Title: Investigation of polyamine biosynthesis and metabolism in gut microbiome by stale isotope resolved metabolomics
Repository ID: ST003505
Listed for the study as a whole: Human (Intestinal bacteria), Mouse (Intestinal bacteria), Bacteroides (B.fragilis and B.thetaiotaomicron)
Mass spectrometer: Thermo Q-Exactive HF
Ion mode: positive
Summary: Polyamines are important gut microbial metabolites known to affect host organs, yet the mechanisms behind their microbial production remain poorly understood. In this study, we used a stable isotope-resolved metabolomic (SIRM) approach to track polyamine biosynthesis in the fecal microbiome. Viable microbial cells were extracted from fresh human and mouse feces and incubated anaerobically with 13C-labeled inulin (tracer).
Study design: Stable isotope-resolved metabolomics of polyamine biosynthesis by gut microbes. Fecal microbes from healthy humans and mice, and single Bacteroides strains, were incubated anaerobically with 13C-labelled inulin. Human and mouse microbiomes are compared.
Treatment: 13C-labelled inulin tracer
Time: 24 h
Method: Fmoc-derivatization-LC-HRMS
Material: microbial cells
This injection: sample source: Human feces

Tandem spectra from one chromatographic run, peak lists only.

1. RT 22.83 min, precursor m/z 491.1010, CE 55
strong (>30%): 452.8886 329.8795 180.2905 206.6665 131.7743 65.5715 52.6576 64.9798 52.8781

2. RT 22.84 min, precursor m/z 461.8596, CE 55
strong (>30%): 289.2545 152.0474 197.1279 78.0959 73.9924

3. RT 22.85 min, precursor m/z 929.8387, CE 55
strong (>30%): 717.6492 769.4133 312.7375 207.0619 179.2304

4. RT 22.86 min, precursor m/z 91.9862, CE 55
strong (>30%): 54.0395 50.3675

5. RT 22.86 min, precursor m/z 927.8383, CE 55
strong (>30%): 680.5798 119.6517 230.4604 76.6470 72.0205 69.4383 126.2363 79.8868 114.4645 67.5308

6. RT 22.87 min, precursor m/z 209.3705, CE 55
strong (>30%): 200.3688 165.8731 196.8946 137.6880 94.7404 55.7158 93.4870 72.1971 94.6632 54.5178 56.3451 52.8856

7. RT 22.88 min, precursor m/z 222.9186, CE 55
strong (>30%): 128.1354 157.4086 56.6240

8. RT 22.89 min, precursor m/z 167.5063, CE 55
strong (>30%): 59.6713 64.4431 60.3669 55.4637 51.2721

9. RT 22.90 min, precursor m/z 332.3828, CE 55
strong (>30%): 83.6714 62.5740 168.2505 63.9445 53.5027

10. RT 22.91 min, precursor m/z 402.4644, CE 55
strong (>30%): 202.2768 182.7383 145.2960

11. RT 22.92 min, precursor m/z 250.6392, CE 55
strong (>30%): 67.9361 54.8614 74.4118 237.9599 93.3963 70.6239 53.6717

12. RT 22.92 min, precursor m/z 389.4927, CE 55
strong (>30%): 158.2473 129.4428 208.8867 113.7550 56.5969 80.5807 72.8561 74.3146 53.3830

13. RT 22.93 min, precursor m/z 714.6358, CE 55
strong (>30%): 554.1507 168.1965 489.1613 167.0682 53.9656

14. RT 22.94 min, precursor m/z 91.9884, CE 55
strong (>30%): 64.8120 58.6948 71.3574 60.2245 53.5697

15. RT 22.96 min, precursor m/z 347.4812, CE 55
strong (>30%): 320.0991 206.5005 53.8082 187.1898 64.5703 64.6845 57.2495

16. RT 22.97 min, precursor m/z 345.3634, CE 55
strong (>30%): 220.4557 138.2124 82.5613 118.6890 162.6382 56.3516 50.9508

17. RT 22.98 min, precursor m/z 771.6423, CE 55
strong (>30%): 137.0211 138.5058 239.6648 147.3932 83.1836 78.2367 57.9215 64.4724 63.5496

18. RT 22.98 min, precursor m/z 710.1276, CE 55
strong (>30%): 567.2963 235.7640 99.9958 168.9045 212.2359 84.0005 59.9065

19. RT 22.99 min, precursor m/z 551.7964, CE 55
strong (>30%): 520.2757 182.2320 405.0128 253.9935 311.2034

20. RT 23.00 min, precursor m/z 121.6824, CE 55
strong (>30%): 97.7788 93.3901 113.7397 77.3182 72.0741 89.2073

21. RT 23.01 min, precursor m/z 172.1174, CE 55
strong (>30%): 145.8990 71.5162 75.2233

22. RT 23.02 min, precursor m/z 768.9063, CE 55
strong (>30%): 360.2156 219.0000 155.8079 56.0781

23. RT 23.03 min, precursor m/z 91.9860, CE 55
strong (>30%): 68.4859 75.4836

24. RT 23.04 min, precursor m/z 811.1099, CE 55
strong (>30%): 554.9830 344.4081 115.0777 75.9531 66.9820

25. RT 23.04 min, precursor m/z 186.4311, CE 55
strong (>30%): 179.7586 106.7525 72.1200 55.5342 52.1842 74.4881 59.2104

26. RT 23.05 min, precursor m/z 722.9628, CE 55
strong (>30%): 84.8067 273.4726 138.0759 78.1569 163.6200 235.9771 124.4132 54.2533 69.4722 65.1550

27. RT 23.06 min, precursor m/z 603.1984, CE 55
strong (>30%): 226.7807 228.9835 522.2316 232.2090

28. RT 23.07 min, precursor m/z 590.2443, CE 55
strong (>30%): 364.1371 492.7931 80.2241 114.2131 67.3925 59.1696 71.5187 54.6620

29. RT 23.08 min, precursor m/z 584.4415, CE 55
strong (>30%): 179.8485 138.0339 60.0801 372.7982 112.0166

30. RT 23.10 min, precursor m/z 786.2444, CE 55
strong (>30%): 194.3834 198.9775 205.1057 84.9221 147.7706 97.7422 60.2510

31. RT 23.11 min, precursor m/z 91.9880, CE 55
strong (>30%): 81.6305 88.0848 65.6633

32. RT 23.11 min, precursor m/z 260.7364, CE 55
strong (>30%): 55.9790 117.2522 87.4965 152.4812 73.9346 140.7411 79.4811 56.5840 94.8313 93.7869 58.5625 103.3363 54.4444 50.0969 50.9646

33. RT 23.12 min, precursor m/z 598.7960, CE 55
strong (>30%): 68.4777 276.4118 146.7875 68.8119 55.4775

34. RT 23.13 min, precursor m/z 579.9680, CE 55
strong (>30%): 301.2155 519.2677 114.8783 112.9568

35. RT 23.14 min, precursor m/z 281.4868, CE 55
strong (>30%): 165.1642 55.2358 76.1175 68.7584 58.6317

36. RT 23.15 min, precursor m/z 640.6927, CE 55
strong (>30%): 104.1155 426.7119 370.3249 108.7104 65.5772 109.5899 88.4290

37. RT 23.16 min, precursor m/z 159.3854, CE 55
strong (>30%): 54.8132 148.3776 80.5051 103.4260 77.1173 99.8661 75.3200

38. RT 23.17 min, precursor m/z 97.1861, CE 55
strong (>30%): 81.3223 72.2780 53.5617 50.6456 65.7932

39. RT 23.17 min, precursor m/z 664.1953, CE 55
strong (>30%): 163.2007 434.7747 60.9758 343.1264 150.1437

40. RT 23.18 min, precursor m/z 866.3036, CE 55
strong (>30%): 393.7779 81.1427 98.7576 87.0194 68.0303

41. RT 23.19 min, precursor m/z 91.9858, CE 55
strong (>30%): 53.8401

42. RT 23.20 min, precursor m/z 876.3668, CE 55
strong (>30%): 788.1129 866.3702 267.9468 104.3593 209.5169

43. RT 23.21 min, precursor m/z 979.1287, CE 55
strong (>30%): 139.9659 96.6438 73.7629 279.9557 446.1554 90.3474

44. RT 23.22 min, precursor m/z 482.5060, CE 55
strong (>30%): 459.2946 135.5539 88.4161 62.4891 97.2139

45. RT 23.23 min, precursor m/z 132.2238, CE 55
strong (>30%): 99.8757 90.6469 84.3781 88.5138 52.0737

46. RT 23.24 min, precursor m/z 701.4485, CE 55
strong (>30%): 319.8114 318.9215 460.8048 93.9774 129.8657 50.0765

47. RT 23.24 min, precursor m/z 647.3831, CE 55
strong (>30%): 111.9564 538.3386 544.3501 145.0375 137.0681 102.9509 91.9893

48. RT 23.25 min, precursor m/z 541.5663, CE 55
strong (>30%): 79.0454 86.0325 437.2173 280.1840 79.0860

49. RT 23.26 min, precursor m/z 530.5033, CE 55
strong (>30%): 94.7875 307.0439 115.5105 166.6844 73.3669 55.2452 92.5056 139.5330 74.6523 52.6224 123.7183 63.4062

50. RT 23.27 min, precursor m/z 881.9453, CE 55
strong (>30%): 548.4148 179.1707 332.3553 188.9203 332.7162 82.8777 62.0204

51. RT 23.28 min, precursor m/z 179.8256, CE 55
strong (>30%): 75.4978 123.0271 91.3219 91.7041 120.3695 73.7137 61.7627 54.1240
